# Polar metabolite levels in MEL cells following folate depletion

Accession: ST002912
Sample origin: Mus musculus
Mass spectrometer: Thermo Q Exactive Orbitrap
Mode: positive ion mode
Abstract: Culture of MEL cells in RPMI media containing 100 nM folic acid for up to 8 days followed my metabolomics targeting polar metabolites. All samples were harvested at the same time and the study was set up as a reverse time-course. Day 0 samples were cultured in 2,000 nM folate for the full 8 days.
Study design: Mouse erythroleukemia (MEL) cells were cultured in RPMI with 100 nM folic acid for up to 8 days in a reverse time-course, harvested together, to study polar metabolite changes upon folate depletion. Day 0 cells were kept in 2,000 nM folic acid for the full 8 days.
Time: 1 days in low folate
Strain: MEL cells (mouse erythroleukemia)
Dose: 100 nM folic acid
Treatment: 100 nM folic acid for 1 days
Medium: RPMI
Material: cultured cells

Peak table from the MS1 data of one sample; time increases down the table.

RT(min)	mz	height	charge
7.41	356.122	1.6e5	-
7.41	326.018	1.6e5	-
7.41	451.007	1.6e5	-
7.41	329.098	1.3e5	-
7.41	514.314	1.2e5	1
7.41	328.162	1.2e5	-
7.41	310.107	1.1e5	-
7.41	269.080	9.8e4	-
7.41	280.081	9.7e4	-
7.41	274.104	9.5e4	-
7.41	384.188	9.5e4	-
7.41	255.008	9.5e4	-
7.41	332.278	8.9e4	-
7.41	358.222	8.5e4	-
7.44	217.118	5.0e5	-
7.44	160.034	4.7e5	-
7.44	219.019	4.5e5	-
7.44	245.113	3.6e5	-
7.44	97.991	3.1e5	-
7.44	220.093	2.9e5	-
7.44	353.120	2.7e5	-
7.44	506.348	2.6e5	1
7.44	253.115	1.7e5	-
7.44	300.202	1.4e5	-
7.44	444.308	1.4e5	-
7.44	432.238	1.3e5	-
7.44	311.185	1.2e5	-
7.44	294.129	1.1e5	-
7.44	464.374	1.1e5	-
7.44	281.135	9.8e4	-
7.48	116.062	6.8e5	-
7.48	116.080	5.5e5	-
7.48	154.044	5.1e5	-
7.48	116.056	4.0e5	-
7.48	343.259	3.9e5	-
7.48	778.514	3.6e5	-
7.48	237.147	3.6e5	-
7.48	116.652	2.8e5	-
7.48	154.026	2.6e5	-
7.48	236.070	2.4e5	-
